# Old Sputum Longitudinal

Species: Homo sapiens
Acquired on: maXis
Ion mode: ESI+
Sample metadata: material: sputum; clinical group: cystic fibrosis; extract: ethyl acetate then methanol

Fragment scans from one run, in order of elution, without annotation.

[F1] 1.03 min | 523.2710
Ion m/z;RelativeIntensity
240.0961;53.6
249.1509;63.0
331.1719;41.7
344.1719;48.0
346.1161;37.0
359.0262;37.8
400.9416;52.0
406.8472;37.0
424.0769;39.4
472.7310;39.4
474.1508;47.2
478.2144;41.0
485.2272;48.8
493.7488;37.8
516.2584;37.8
521.2292;47.2
521.7023;35.4
523.2686;100.0

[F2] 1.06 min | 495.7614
Ion m/z;RelativeIntensity
127.0770;41.9
155.0763;62.4
201.0734;40.2
226.1186;42.7
234.1131;60.7
309.1816;42.7
336.1398;59.8
349.2508;43.6
361.2084;47.9
370.1970;44.4
381.0178;40.2
395.2295;59.0
419.2167;59.0
437.2430;51.3
442.4796;50.4
479.9171;44.4
488.4801;62.4
495.7579;100.0

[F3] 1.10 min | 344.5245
Ion m/z;RelativeIntensity
63.0238;23.3
115.0791;24.8
129.0970;29.7
172.1003;27.2
186.1220;24.8
195.1036;30.7
207.0531;25.7
212.1050;33.2
231.1091;28.2
245.1123;100.0
246.1141;30.2
253.1205;28.7
254.1676;23.8
262.1415;25.7
301.9273;26.7
310.1515;33.7
321.1369;27.2
325.1281;24.8

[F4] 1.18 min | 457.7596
Ion m/z;RelativeIntensity
127.0816;63.1
129.0947;51.6
155.0817;62.1
163.1040;67.4
195.1079;100.0
196.1081;55.8
243.0987;54.7
253.1489;52.6
258.1048;50.5
292.0939;57.9
310.1340;49.5
325.6628;60.0
358.8867;55.8
360.7133;58.9
369.2232;53.7
409.2304;96.8
434.8294;50.5
455.7607;70.5

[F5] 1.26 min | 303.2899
Ion m/z;RelativeIntensity
93.0360;34.0
110.0636;41.7
113.0540;100.0
115.0491;45.8
125.0242;41.0
134.0974;35.4
146.0521;14.6
148.9250;9.0
184.7888;17.4
199.0527;24.3
205.0652;27.1
205.1478;10.4
217.0710;34.7
220.8806;8.3
220.9634;28.5
226.1184;39.6
226.1483;13.9
258.1589;41.7

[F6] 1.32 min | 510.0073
Ion m/z;RelativeIntensity
127.0782;34.7
152.9606;29.9
191.1772;38.8
213.1230;47.6
249.1131;32.0
271.0908;30.6
279.7645;52.4
341.1737;34.0
366.1404;32.6
374.9487;53.1
386.4699;39.5
442.5002;27.2
451.4824;100.0
453.1773;33.3
477.7574;51.7
482.4742;36.1
502.1926;29.2
507.4853;32.0

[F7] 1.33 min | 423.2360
Ion m/z;RelativeIntensity
120.0732;38.3
134.9974;50.4
167.0507;41.7
168.1222;55.7
189.0895;41.7
195.1090;42.6
197.0676;38.3
201.1269;39.1
220.9191;47.8
223.1069;46.9
244.1281;100.0
288.9298;42.6
312.0076;42.6
326.1798;53.9
326.6687;42.6
339.0421;41.7
395.0316;40.9
420.7483;56.5

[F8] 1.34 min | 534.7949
Ion m/z;RelativeIntensity
127.0815;100.0
194.1348;41.5
244.1222;81.3
249.1163;30.9
252.0831;30.1
256.1172;37.4
259.1349;34.2
287.0324;32.5
361.0229;43.1
370.0645;48.0
373.4402;31.7
378.1299;39.0
380.1831;39.0
380.2413;33.3
383.2033;31.7
403.1314;32.5
463.2621;37.4
509.2528;35.0

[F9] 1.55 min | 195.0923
Ion m/z;RelativeIntensity
83.9374;17.7
98.0494;19.1
107.0373;17.7
107.0743;18.2
109.0537;25.4
130.9938;20.1
135.0553;25.8
138.0592;27.8
146.0162;25.4
152.0639;25.4
153.0284;20.1
154.0281;19.1
156.9705;23.4
158.9685;19.1
171.0432;100.0
171.9620;24.9
173.0464;21.5
176.9310;29.2

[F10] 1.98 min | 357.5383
Ion m/z;RelativeIntensity
63.9624;80.7
91.0471;62.9
98.0493;77.4
169.0935;72.6
195.1007;83.9
211.0601;66.1
222.1094;85.5
225.8761;100.0
234.1160;70.9
255.0834;70.9
262.0124;93.6
263.0891;85.5
265.1261;66.1
269.0376;69.3
286.1701;67.7
316.1505;67.7
341.2252;85.5
347.9653;70.9

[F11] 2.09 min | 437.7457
Ion m/z;RelativeIntensity
107.9656;35.4
127.0839;46.6
150.9863;39.6
155.0768;48.3
209.9806;54.3
267.1419;42.2
268.8616;45.7
270.1190;52.6
293.9909;37.9
304.9146;50.0
312.1765;42.2
340.2192;37.9
346.0791;49.1
356.1444;53.5
356.9220;37.9
393.8859;54.3
402.1855;35.4
409.2263;100.0

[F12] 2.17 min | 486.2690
Ion m/z;RelativeIntensity
84.8898;40.3
127.0435;37.4
127.0829;59.0
147.0735;48.2
155.0751;92.1
229.1511;92.8
240.0715;41.0
241.0744;39.6
252.1261;37.4
340.1972;40.3
380.2283;41.0
396.1081;47.5
409.2299;100.0
410.2734;41.0
427.0854;40.3
457.1633;44.6
457.7516;42.5
477.2692;38.8

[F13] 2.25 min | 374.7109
Ion m/z;RelativeIntensity
127.0800;100.0
129.0947;33.9
155.0763;40.9
156.0795;32.7
222.1244;29.2
233.1552;32.2
244.1236;48.5
248.1313;43.8
267.1516;40.4
277.9076;38.6
279.8213;31.0
286.9415;33.3
313.1544;32.2
335.6767;56.7
341.1792;49.7
358.9206;33.3
360.1844;28.7
371.2444;33.9

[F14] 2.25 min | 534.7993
Ion m/z;RelativeIntensity
127.0973;52.2
155.0743;66.4
156.0769;63.7
159.1090;50.4
165.1559;59.3
205.0596;51.3
349.1850;100.0
364.1258;48.7
385.1415;51.3
410.2295;50.4
413.7180;45.1
425.4875;46.0
447.2424;64.6
457.7591;86.7
501.7695;56.6
524.7463;52.2
526.2376;46.0
533.2620;50.4

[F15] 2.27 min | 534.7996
Ion m/z;RelativeIntensity
127.0798;47.8
155.0742;53.0
223.0742;50.4
226.9449;51.3
234.1435;46.9
244.1301;53.9
252.1291;88.7
255.1216;47.8
334.8314;54.8
366.1786;63.5
376.9663;50.4
403.1595;53.9
406.6624;65.2
457.7555;100.0
458.7492;54.8
530.9625;60.0
533.2670;47.8
534.8003;53.0

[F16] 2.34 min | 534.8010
Ion m/z;RelativeIntensity
127.0819;38.5
155.0743;100.0
156.0760;35.3
195.1064;38.5
224.1334;29.4
252.1303;57.1
349.1876;34.5
361.7039;34.1
367.7108;28.2
409.2350;41.7
409.7251;30.2
410.2331;36.9
457.7576;90.9
458.2548;52.0
506.2886;36.5
506.7899;26.2
526.2840;26.6
530.2524;26.6

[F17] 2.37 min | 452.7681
Ion m/z;RelativeIntensity
96.9041;44.5
155.0768;66.5
182.8521;52.2
183.1433;50.3
198.1220;56.2
203.1001;62.6
211.1427;47.1
226.1214;46.5
244.1235;99.4
266.1314;79.3
299.1609;81.9
347.6896;100.0
354.2141;41.9
386.1885;47.1
396.2222;56.8
400.4874;43.2
441.5258;45.2
451.2593;44.5

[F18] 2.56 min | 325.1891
Ion m/z;RelativeIntensity
123.1117;43.5
134.9350;39.4
136.0700;40.0
166.0818;37.1
167.1819;38.2
172.1184;38.8
197.1039;40.6
214.1263;43.5
214.1816;33.5
227.0648;40.6
229.1472;100.0
247.1294;35.9
259.0708;33.5
272.1467;36.5
286.2828;40.6
293.1453;33.5
299.1850;35.3
323.6802;34.7

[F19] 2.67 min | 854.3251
Ion m/z;RelativeIntensity
277.1152;100.0
294.1396;44.9
425.1670;48.8
431.1675;67.7
432.1580;40.9
523.0882;41.7
563.1694;42.5
564.2653;53.6
578.2977;49.6
661.2784;46.5
677.3784;48.0
689.2214;60.6
689.2562;41.7
690.2242;96.8
690.3069;53.6
731.2882;43.3
779.6383;48.0
808.9905;56.7

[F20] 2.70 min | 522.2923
Ion m/z;RelativeIntensity
136.0689;45.8
185.1591;82.6
186.1695;46.5
195.0840;45.8
201.1128;63.2
213.1570;100.0
260.1576;48.6
300.1866;64.6
310.1657;57.6
313.1895;53.5
359.1580;52.8
372.6942;86.8
398.6990;46.5
404.7029;53.5
451.4942;54.2
461.2773;59.0
507.4765;72.2
520.3090;61.8

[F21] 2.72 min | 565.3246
Ion m/z;RelativeIntensity
129.0923;72.3
203.0938;43.9
208.0991;45.9
210.1102;45.9
247.1338;48.0
339.2082;91.9
360.7093;48.7
362.9269;45.3
396.2239;63.5
396.7146;83.1
411.2127;49.3
462.1194;43.9
475.2169;48.7
556.7932;52.7
556.8207;60.8
558.2701;45.3
563.6560;45.3
565.3229;100.0

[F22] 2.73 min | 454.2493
Ion m/z;RelativeIntensity
99.0488;46.0
129.0956;74.7
131.0711;64.6
177.0923;40.0
187.1335;53.3
211.1410;64.6
231.0944;100.0
240.1053;42.0
263.1133;42.7
305.1090;39.3
320.6555;39.3
330.1227;42.0
375.2493;41.3
393.8541;42.7
396.7337;52.0
400.7581;40.0
442.8729;43.3
447.6960;48.0

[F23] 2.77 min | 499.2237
Ion m/z;RelativeIntensity
127.0803;48.6
135.0713;48.6
183.1480;49.3
185.0540;45.7
210.0986;44.3
211.1351;45.0
217.0914;45.0
246.1231;44.3
251.1488;72.9
263.1319;50.0
279.1313;100.0
296.8836;44.3
311.1863;46.4
339.1481;69.3
355.2074;44.3
357.1922;48.6
375.2337;46.4
390.1354;44.3

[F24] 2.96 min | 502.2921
Ion m/z;RelativeIntensity
102.0493;42.7
129.0945;48.5
136.0698;54.7
143.1142;46.4
161.8560;28.8
171.1111;64.6
183.0687;25.2
190.9791;26.6
201.0829;100.0
201.1179;27.0
215.1357;37.2
219.0900;42.3
247.1636;25.2
284.1872;47.4
306.1332;34.7
327.2068;25.2
369.1730;32.1
413.2446;27.4

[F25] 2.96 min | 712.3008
Ion m/z;RelativeIntensity
110.8959;39.7
127.0815;44.4
129.1011;40.4
182.0779;41.7
240.0926;43.0
257.1178;57.6
275.0985;100.0
293.1400;44.4
310.1383;42.4
358.1479;46.4
359.1389;39.1
403.1611;87.4
420.1848;66.9
500.3172;41.7
531.2022;44.4
536.0492;41.7
565.1729;43.7
602.3057;49.0

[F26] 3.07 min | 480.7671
Ion m/z;RelativeIntensity
124.1049;25.3
126.0474;27.2
129.0961;27.4
169.1264;26.9
176.1272;19.3
195.1091;28.3
197.1235;38.0
231.1483;20.1
245.1431;41.6
279.1295;68.8
280.1322;46.5
293.1705;100.0
349.1472;28.3
376.1812;46.2
391.2304;25.5
460.2853;19.3
473.2331;29.1
479.2476;20.9

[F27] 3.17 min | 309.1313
Ion m/z;RelativeIntensity
111.0637;37.7
112.0766;39.6
120.0767;43.5
121.0098;68.8
121.0300;34.4
137.0014;100.0
138.0009;36.4
138.0591;37.0
138.9794;33.1
152.0785;39.6
152.9951;57.1
155.0096;33.8
202.1129;34.4
205.0111;34.4
232.1294;36.4
257.1499;33.8
260.0485;40.3
304.1090;34.4

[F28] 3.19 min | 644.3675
Ion m/z;RelativeIntensity
203.0814;20.5
229.1412;20.5
260.1549;40.9
286.1350;35.6
323.9380;24.1
357.2149;40.3
383.2182;30.0
386.2030;35.3
428.7315;21.4
429.2780;33.7
470.2939;28.7
471.1101;24.1
498.2884;32.7
499.2959;27.4
601.8864;20.5
612.2736;22.1
620.6017;21.1
642.4564;100.0

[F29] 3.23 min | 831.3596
Ion m/z;RelativeIntensity
278.1040;97.8
279.1003;47.1
405.1359;64.0
409.2032;97.1
441.9561;44.8
451.1887;55.1
492.1678;50.7
502.1581;46.3
519.1760;91.2
520.1610;89.7
536.2451;57.4
537.1918;57.4
684.2148;45.6
700.2513;100.0
701.2499;60.3
702.2656;51.5
704.3813;45.6
831.3572;66.9

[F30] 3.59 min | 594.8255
Ion m/z;RelativeIntensity
120.0719;60.8
131.0460;43.3
136.0675;57.9
172.1027;38.0
200.0940;55.0
204.1317;39.2
205.0918;46.8
406.7104;52.6
419.8712;46.2
442.2188;100.0
442.7142;76.6
447.2588;38.6
499.7656;40.4
500.7624;38.6
526.8032;42.7
527.3376;42.7
571.7994;38.6
594.8279;39.2
